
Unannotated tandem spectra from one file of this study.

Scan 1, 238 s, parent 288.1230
m/z | I(rel)
:--- | :---
288.123 | 1.000
270.115 | 0.098
241.088 | 0.051
213.091 | 0.036
211.075 | 0.034
244.100 | 0.023
226.089 | 0.022
271.115 | 0.020
212.079 | 0.016
183.081 | 0.015
174.058 | 0.015
227.079 | 0.015
253.096 | 0.011
173.060 | 0.009
240.102 | 0.008
161.054 | 0.007
153.071 | 0.006
